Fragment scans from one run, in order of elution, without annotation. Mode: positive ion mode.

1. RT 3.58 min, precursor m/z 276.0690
> 25 % at m/z 85.0319, 98.0581, 100.9635, 104.0586, 106.0598, 107.0486, 108.0755, 110.0548, 114.0596, 123.0748, 124.0718, 125.0797, 127.0873, 127.9867, 130.0616, 132.9740, 151.1230, 174.9668, 183.0949, 192.9703, 261.0770, 261.1619.
5–25 % at m/z 90.9499, 134.1086, 258.7560, 261.7369.

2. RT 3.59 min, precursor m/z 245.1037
> 25 % at m/z 125.0698, 181.0998.
5–25 % at m/z 98.0564, 111.0553, 126.0753.
≤ 5 % at m/z 95.0488, 97.0659, 108.0668, 127.0590, 128.0709, 130.0611, 137.0414, 153.1006, 182.0959.

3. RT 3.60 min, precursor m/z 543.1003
> 25 % at m/z 181.0925, 265.0731, 267.0716, 278.0668, 283.0958, 292.0389, 296.1195, 297.1097, 298.0547, 300.1210, 302.1143, 317.0247, 318.0225, 324.0736, 325.0657, 344.0330, 386.0790, 479.1186, 543.0967.
5–25 % at m/z 113.0554, 124.0325, 301.0592, 301.1425, 329.0893, 340.0401, 387.0672, 388.0601, 405.0278.

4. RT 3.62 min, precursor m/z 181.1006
> 25 % at m/z 103.0550, 104.0545, 117.0429, 125.0705, 138.0657.
5–25 % at m/z 93.0973, 101.0576, 107.0649, 109.0464, 113.9719, 118.0274.
≤ 5 % at m/z 95.0173, 122.9721.

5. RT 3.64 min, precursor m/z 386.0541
> 25 % at m/z 113.0271, 126.0370, 144.0463, 301.0343, 322.0596, 386.0529.
5–25 % at m/z 97.9306, 101.0537, 122.0901, 125.0726, 126.9667, 134.0448, 260.9915, 274.0778, 283.0242, 300.0735, 317.0399, 323.0556, 328.0784, 340.0243, 342.0589, 343.0439, 344.0338, 350.1315, 366.1693, 368.2291, 369.2083, 384.1504.

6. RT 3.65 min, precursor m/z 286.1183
> 25 % at m/z 113.0222, 118.0820, 130.0687, 286.1202.
5–25 % at m/z 76.9237, 96.0234, 101.0525, 105.0639, 108.0805, 110.0575, 114.9993, 125.0653, 126.0307, 131.0609, 141.1178, 144.0679, 267.1263, 270.1056, 271.1226, 275.7339, 284.1341, 284.2872.

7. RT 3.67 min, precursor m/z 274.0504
> 25 % at m/z 90.9362, 96.0808, 98.9481, 110.0736, 111.9839, 113.0692, 123.0693, 125.0948, 131.0804, 134.0501, 142.9690, 155.0520, 158.0662, 173.9581, 181.1011, 255.1745, 257.0837, 272.1965.
5–25 % at m/z 113.8878, 114.0318, 114.1180, 122.8567, 129.0599.

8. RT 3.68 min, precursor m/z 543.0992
> 25 % at m/z 296.1193, 317.0276, 543.0984.
5–25 % at m/z 110.0578, 111.0972, 125.0761, 126.0869, 147.9234, 246.9534, 267.0817, 278.1460, 279.0190, 282.1469, 297.1204, 298.1286, 299.0549, 300.1158, 301.1648, 302.1289, 318.0385, 334.0361, 338.0317, 340.0298, 386.0673, 387.0525, 388.0630, 452.1807, 479.1171.

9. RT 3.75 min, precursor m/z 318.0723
> 25 % at m/z 274.0460.
5–25 % at m/z 97.0007, 99.0446, 102.9495, 108.0561, 109.0465, 109.9412, 110.0721, 123.0751, 126.0352, 128.0324, 129.9701, 132.9915, 146.9698, 152.1593, 173.9657, 229.0156, 244.0937, 256.0356, 259.1467, 262.1796, 270.1388, 271.0525, 275.0368, 276.0659, 306.0456, 316.0959, 316.2096.

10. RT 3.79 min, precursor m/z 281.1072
> 25 % at m/z 99.0625, 123.0743, 137.0400, 281.1101.
5–25 % at m/z 100.0184, 108.0527, 109.0544, 110.0454, 112.0755, 113.0555, 120.0403, 121.0286, 122.0312, 122.0729, 124.0904, 129.0478, 132.9902, 134.0579, 136.0381, 138.0972, 149.0960, 150.0886, 250.2548, 253.1656, 263.0630, 264.0584, 265.0613, 265.2557.

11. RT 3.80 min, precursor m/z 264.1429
> 25 % at m/z 107.0507, 264.1438.
5–25 % at m/z 96.0439, 97.0675, 98.0950, 99.0711, 100.0733, 101.0569, 106.0574, 108.0416, 110.0743, 111.0500, 113.0654, 114.0308, 120.0416, 121.0509, 122.0553, 124.0807, 125.0613, 126.0574, 133.0441, 136.0683, 164.1118, 248.1059.
≤ 5 % at m/z 104.0663, 104.9274, 123.0772, 124.8731.

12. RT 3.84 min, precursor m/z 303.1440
> 25 % at m/z 303.1395.
5–25 % at m/z 91.0523, 98.0581, 105.0538, 106.0614, 107.0420, 108.0489, 109.0734, 111.0708, 112.9949, 113.0760, 123.0590, 126.0419, 135.0849, 162.0414, 196.0591, 199.0570, 263.1144, 301.1063.
≤ 5 % at m/z 84.0937, 177.0792, 279.8590, 287.0819, 300.8190.

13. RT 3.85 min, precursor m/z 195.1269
> 25 % at m/z 97.0934, 98.0554, 106.0623, 107.0612, 108.0748, 115.0032, 121.0803, 124.0708, 134.0529, 149.0704.
5–25 % at m/z 108.9120, 136.0314, 139.9217, 148.8505.

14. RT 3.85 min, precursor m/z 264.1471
> 25 % at m/z 107.0464, 264.1438.
5–25 % at m/z 91.0496, 94.0601, 96.0498, 98.0668, 99.0831, 109.0639, 110.0374, 111.0712, 113.0637, 114.0368, 119.0496, 121.0434, 124.0728, 134.0663, 135.0779, 143.0565, 148.0633, 164.0981, 176.1086.
≤ 5 % at m/z 82.0074, 100.0696, 101.0568, 120.0422, 262.1519.

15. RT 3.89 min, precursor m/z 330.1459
> 25 % at m/z 328.1386, 330.1446.
5–25 % at m/z 91.0485, 100.0756, 103.0561, 109.0827, 126.9345, 138.0958, 147.0335, 149.0396, 167.0466, 242.1122, 251.0355, 256.1866, 268.1274, 271.0926, 283.0543, 283.1511, 286.9930, 287.1595, 295.0984, 301.1878, 303.0749, 305.0467, 312.1559, 314.1213, 323.1205, 328.2472.

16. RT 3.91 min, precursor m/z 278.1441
> 25 % at m/z 91.0565, 97.0231, 98.0578, 99.0645, 100.0688, 101.0581, 105.0547, 107.0481, 110.0421, 111.0491, 112.0710, 114.0909, 119.0379, 120.0629, 121.0321, 123.0728, 127.1365, 129.0611, 170.1120, 259.0635, 261.0889, 262.1306, 276.1332.
5–25 % at m/z 108.0968, 134.0673, 194.8390, 248.1492, 260.1361.

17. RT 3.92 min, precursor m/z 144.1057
> 25 % at m/z 112.0195, 113.0285, 126.0341.
5–25 % at m/z 98.0024, 114.0273.

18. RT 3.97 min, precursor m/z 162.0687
> 25 % at m/z 106.0633, 120.0559.
5–25 % at m/z 90.0279, 93.0085, 95.0566, 100.0357, 101.0260, 103.0486, 104.0414, 105.0727, 108.0399, 118.0609, 119.0299, 126.9611, 131.0008, 131.0560.

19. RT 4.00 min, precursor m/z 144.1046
> 25 % at m/z 101.0223, 112.0224, 113.0253, 126.0329.
5–25 % at m/z 111.0494, 114.0099.

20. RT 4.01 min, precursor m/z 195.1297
> 25 % at m/z 89.0553, 92.0438, 94.0671, 95.0499, 96.0373, 98.0596, 107.0584, 108.0437, 112.0829, 113.0364, 121.0695, 122.0964, 124.1088, 125.0148, 126.0580.

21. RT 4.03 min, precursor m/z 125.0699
> 25 % at m/z 97.0707.

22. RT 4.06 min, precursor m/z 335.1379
> 25 % at m/z 335.1400.
5–25 % at m/z 91.0484, 97.0735, 99.0403, 105.0600, 108.0499, 110.0352, 113.9887, 114.9613, 127.0792, 134.0620, 137.0435, 145.0436, 261.1098, 269.0479, 271.1323, 272.1571, 273.1159, 276.0496, 277.0611, 289.0990, 293.0498, 298.1012, 299.0643, 301.1562, 315.0775, 319.1674, 333.1581.

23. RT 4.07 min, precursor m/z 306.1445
> 25 % at m/z 288.1410, 304.1397.
5–25 % at m/z 96.0769, 106.0881, 108.9871, 110.0560, 112.0912, 119.0466, 120.0543, 121.0471, 123.0662, 131.0352, 136.0535, 152.0573, 155.0699, 163.0848, 164.0950, 182.0779, 261.8807, 272.7251, 276.0544, 287.2097, 289.1190, 290.1312, 291.0520, 303.0680, 304.0054.
≤ 5 % at m/z 271.0270.

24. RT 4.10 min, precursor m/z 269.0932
> 25 % at m/z 92.0447, 97.0666, 99.0252, 100.0257, 107.0469, 108.0466, 110.0902, 112.0283, 118.0678, 123.0778, 125.0794, 130.0653, 132.9751, 135.0858, 139.0842, 267.1555.
5–25 % at m/z 117.0186, 253.0692.

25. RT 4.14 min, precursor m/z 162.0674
> 25 % at m/z 120.0526.
5–25 % at m/z 93.0450, 100.0152, 103.0240, 104.0466, 113.0277, 118.0563, 121.0519, 121.8801, 144.0563, 158.1671.

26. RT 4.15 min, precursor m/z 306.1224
> 25 % at m/z 97.0337, 101.0751, 110.1089, 117.0714, 120.0503, 123.0650, 164.0887, 227.1459, 242.1096, 243.1199, 246.1325, 262.0441, 270.1339, 272.1335, 276.0583, 288.1492, 290.1299, 304.1292.
5–25 % at m/z 111.0682, 119.0402, 121.0271, 135.0628, 188.0984, 199.1045, 227.0826, 256.1039, 261.1904, 274.1242.

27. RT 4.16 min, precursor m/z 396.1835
> 25 % at m/z 396.1861.
5–25 % at m/z 94.0376, 97.0194, 101.0497, 105.0651, 111.0319, 113.9600, 125.0302, 136.0605, 250.1145, 277.0817, 283.0610, 303.0686, 308.2372, 313.2160, 320.1463, 345.0659, 360.1536, 376.1307, 378.1986, 380.1538, 394.1743, 394.3402.
≤ 5 % at m/z 250.1975, 326.0662, 358.1996, 379.1914, 379.7743.

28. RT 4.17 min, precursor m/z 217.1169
> 25 % at m/z 99.0384, 104.0587, 105.0626, 108.0731, 109.0609, 110.0552, 111.0493, 130.0584, 131.0697.
5–25 % at m/z 97.0033, 103.0609, 107.0625, 107.9532, 118.0878, 120.0471, 128.0555, 132.9884, 133.0719, 151.1384, 152.0793, 153.0620, 156.0879, 158.0952, 171.0230, 180.0985.
≤ 5 % at m/z 93.0639.

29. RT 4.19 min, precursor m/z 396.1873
> 25 % at m/z 396.1838.
5–25 % at m/z 250.1305, 394.1728.
≤ 5 % at m/z 101.0552, 106.0714, 107.0344, 114.1226, 119.0589, 121.0335, 122.0434, 125.0398, 126.0453, 133.0842, 136.0573, 138.0537, 175.0893, 251.1212, 263.1189, 302.9595, 313.1347, 314.0749, 322.1097, 364.1429, 365.1526, 377.1364, 378.1610, 379.1497, 387.2351.

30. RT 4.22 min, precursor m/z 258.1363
> 25 % at m/z 258.1383.
5–25 % at m/z 97.0039, 97.0630, 98.0500, 100.0422, 103.0426, 106.0592, 107.0445, 108.0551, 109.0555, 109.1207, 110.0396, 111.0618, 112.0173, 112.0736, 115.0467, 120.0731, 123.0770, 123.1121, 124.0665, 126.0579, 129.0496, 130.0686, 139.1018, 140.0656, 142.9771, 145.0154, 256.1091.

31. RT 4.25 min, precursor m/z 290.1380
> 25 % at m/z 91.0486, 93.0555, 94.0345, 106.0651, 107.0616, 110.0625, 113.0936, 116.0726, 119.0312, 121.0447, 130.0628, 131.0268, 132.0365, 133.9820, 137.0571, 156.0783, 187.1109, 246.1110, 247.0983, 262.1183, 271.0784, 272.1286, 275.1276, 281.7701, 288.0719.
5–25 % at m/z 115.0613, 145.0715, 255.2112.

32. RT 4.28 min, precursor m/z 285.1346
> 25 % at m/z 110.0728, 285.1374.
5–25 % at m/z 92.0409, 93.0487, 94.0436, 95.0559, 96.0615, 103.0556, 111.0062, 111.0584, 112.0788, 117.0734, 120.0770, 130.0837, 135.1236, 136.0664, 151.9762, 257.1227, 267.1387, 268.1285.
≤ 5 % at m/z 108.0639, 122.0953, 123.0710, 129.0209, 141.0633, 147.9725, 169.0738, 176.0663.

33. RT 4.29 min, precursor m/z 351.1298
> 25 % at m/z 351.1315.
5–25 % at m/z 85.8910, 96.0570, 100.0802, 108.0462, 110.0469, 119.0541, 121.0686, 133.0790, 137.0489, 138.0431, 153.0378, 177.1017, 259.1068, 261.0951, 268.1208, 277.0510, 295.0203, 303.0757, 307.1262, 308.0530, 312.1884, 314.1352, 316.1118, 323.2118, 332.1600, 334.1449, 349.1785.

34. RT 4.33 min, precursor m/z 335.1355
> 25 % at m/z 137.0475, 335.1333.
5–25 % at m/z 107.0741, 110.0367, 119.0313, 135.0682, 288.1261.
≤ 5 % at m/z 93.0602, 97.0524, 108.0491, 111.0327, 121.0539, 124.0659, 159.0862, 160.0947, 175.9563, 250.9289, 251.9711, 258.0844, 274.0626, 290.0551, 292.0574, 293.1827, 316.1060, 318.1553, 323.2545, 333.1649, 333.3911.

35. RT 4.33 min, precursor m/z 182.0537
> 25 % at m/z 96.0555, 103.0513, 107.0537, 120.0550, 134.0490, 136.0883.
5–25 % at m/z 94.0608, 110.0592, 121.0667, 125.9560, 135.0552, 137.1158, 143.8984.

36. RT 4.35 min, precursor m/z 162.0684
> 25 % at m/z 120.0531.
5–25 % at m/z 93.0396, 103.0236, 105.0671, 118.0349, 121.0511, 144.0540.
≤ 5 % at m/z 96.0486, 116.0624, 136.0521.

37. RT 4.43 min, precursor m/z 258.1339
> 25 % at m/z 258.1340.
5–25 % at m/z 94.0573, 96.0453, 109.0628, 110.0606, 111.0711, 112.0792, 114.0939, 120.0373, 123.0823, 124.0706, 125.0552.
≤ 5 % at m/z 91.0470, 96.9849, 98.0663, 104.9972, 108.0276, 108.0987, 121.0703, 122.0581, 130.0912, 133.0285, 137.0346, 137.9625, 169.1142, 240.0026, 240.1255, 256.1120.

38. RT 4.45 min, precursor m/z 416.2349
> 25 % at m/z 416.2410.
5–25 % at m/z 96.0661, 98.0895, 109.0649, 111.0466, 119.0925, 129.0728, 137.1022, 240.0456, 281.1081, 283.0968, 285.0218, 287.0600, 288.0475, 300.0818, 303.0217, 305.0522, 306.0133, 311.0363, 322.1640, 325.8061, 346.0054, 347.2370, 350.0742, 353.1032, 396.1312, 399.1208, 400.1622.

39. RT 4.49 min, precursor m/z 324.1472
> 25 % at m/z 93.0514, 110.0653, 154.0737, 261.0848, 304.0920, 306.1258, 308.1299, 316.0783, 322.1699.
5–25 % at m/z 94.0634, 95.0495, 96.0274, 100.0641, 103.0565, 108.0593, 111.0572, 111.1002, 118.0508, 120.0785, 124.0813, 137.0424, 139.0824, 144.9795, 148.1021, 182.1588, 276.1036, 281.1352, 305.1149.

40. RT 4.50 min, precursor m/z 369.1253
> 25 % at m/z 101.0507, 103.0488, 107.0406, 110.0582, 115.0384, 115.9965, 122.0660, 123.0833, 137.0359, 152.0776, 156.0692, 264.0617, 274.1054, 276.0941, 281.9040, 282.0576, 283.0877, 303.0665, 306.1190, 310.0446, 324.0189, 325.1192, 326.1564, 341.0594, 350.1462, 351.1321, 352.0713, 367.1497.

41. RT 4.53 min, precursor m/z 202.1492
> 25 % at m/z 95.0842, 98.0905, 112.0738, 114.0889, 115.0555, 123.0745, 140.1025, 158.1136.
5–25 % at m/z 86.0506, 94.0651, 96.0722, 97.0600, 99.0830, 103.0571, 106.0559, 107.0597, 108.0772, 110.0567, 111.0397, 120.0382, 122.0932, 124.0950, 130.0634, 138.0584, 141.1222, 154.0593, 157.0861.
≤ 5 % at m/z 140.0320.

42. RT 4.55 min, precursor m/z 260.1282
> 25 % at m/z 103.0434, 105.0841, 107.0471, 110.0609, 111.0613, 115.0528, 121.0416, 122.0551, 126.0400, 129.0557, 130.0450, 146.0547, 158.0560, 198.1044, 258.1286.
5–25 % at m/z 108.0505, 112.0678, 114.9796, 143.1195, 159.0103, 171.0711.
≤ 5 % at m/z 213.0871.

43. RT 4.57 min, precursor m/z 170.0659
> 25 % at m/z 88.9796, 97.0068, 99.0149, 108.0350, 132.9608, 138.0352, 152.0513, 157.0443.
5–25 % at m/z 95.0807, 109.0481, 126.0272.

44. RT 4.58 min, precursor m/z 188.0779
> 25 % at m/z 97.0063, 99.0218, 106.0638, 107.0706, 138.0360, 139.0431, 140.0521, 152.0519, 170.0642.
5–25 % at m/z 94.0615, 98.0092, 108.0742, 112.0205, 113.0306, 124.0251, 126.0340, 141.0507, 142.0408, 171.0704.
≤ 5 % at m/z 95.0625, 96.0736, 100.0263, 101.0226, 104.0494, 115.0514, 119.0666, 153.0538, 172.0638.

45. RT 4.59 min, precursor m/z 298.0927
> 25 % at m/z 91.0480, 103.0608, 105.0623, 107.0411, 109.0522, 114.0906, 116.0443, 118.0660, 119.0226, 120.0617, 134.0957, 134.9814, 136.0650, 145.0251, 153.1237, 194.0950, 253.2081, 258.0952, 264.1219, 269.1528, 274.0629, 277.0745, 280.1527, 281.0538, 281.2497, 282.0992, 296.0868.
5–25 % at m/z 236.0294.

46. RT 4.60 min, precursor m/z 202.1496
> 25 % at m/z 98.0919, 112.0752, 114.0880, 158.1126.
5–25 % at m/z 95.0283, 96.0768, 99.0953, 106.0662, 107.0678, 118.0530, 122.0907, 123.0783, 124.0760, 140.1054, 141.1091, 159.1247.
≤ 5 % at m/z 87.0638, 95.9921, 97.0994, 102.0956, 105.0343, 110.0696, 111.0419, 113.0284, 113.1385, 117.0451, 130.0551, 132.0636.

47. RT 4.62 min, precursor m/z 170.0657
> 25 % at m/z 93.0532, 94.0667, 97.0067, 99.0343, 106.0783, 108.0470, 139.0468.
5–25 % at m/z 107.0892, 113.1120, 126.0296.

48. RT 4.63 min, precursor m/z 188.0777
> 25 % at m/z 97.0071, 99.0218, 106.0640, 107.0717, 138.0356, 139.0435, 140.0507, 152.0537, 170.0650.
5–25 % at m/z 94.0607, 98.0098, 100.0253, 101.0191, 108.0787, 112.0227, 113.0367, 124.0181, 141.0507, 171.0676, 172.0608.
≤ 5 % at m/z 95.0642, 104.0481, 114.0291, 118.0637, 125.0247, 126.0350, 142.0473, 153.0550.

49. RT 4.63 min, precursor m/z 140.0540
> 25 % at m/z 121.0734.
5–25 % at m/z 58.9694, 94.0612, 96.0216, 97.0069, 106.0481, 107.0544, 108.0605, 109.0861, 110.0811, 120.0714, 120.9515.

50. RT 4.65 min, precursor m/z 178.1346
> 25 % at m/z 93.0595, 94.0238, 103.0462, 105.0389, 106.0364, 108.0675, 110.1025, 116.0676, 117.0490, 120.0735, 121.0685, 122.0746, 123.0861, 128.0527, 130.0630, 133.0608, 134.0535, 135.0861, 136.0510, 137.1116, 161.0692, 178.1318.
5–25 % at m/z 103.9696, 104.9527, 121.8586, 135.9263.

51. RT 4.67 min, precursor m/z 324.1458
> 25 % at m/z 324.1455.
5–25 % at m/z 103.0503, 110.0679, 111.0578, 130.0623, 296.1503, 322.1536.
≤ 5 % at m/z 93.0384, 95.0497, 105.0626, 108.0491, 115.0517, 122.0666, 133.0489, 135.0720, 137.0886, 139.1106, 144.0885, 178.0710, 253.0589, 261.1278, 264.0768, 275.1009, 283.1336, 285.0179, 307.1300, 308.1372, 315.7787.

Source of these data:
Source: Bacillus velezensis
MS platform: micrOTOF-Q II
Study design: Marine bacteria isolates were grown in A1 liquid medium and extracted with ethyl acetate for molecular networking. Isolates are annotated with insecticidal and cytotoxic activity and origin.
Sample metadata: insecticidal activity class: C; medium: A1 liquid medium; extract: ethyl acetate; material: bacterial culture extract; method: C18 reverse phase, ESI positive, micrOTOF-Q II
Title: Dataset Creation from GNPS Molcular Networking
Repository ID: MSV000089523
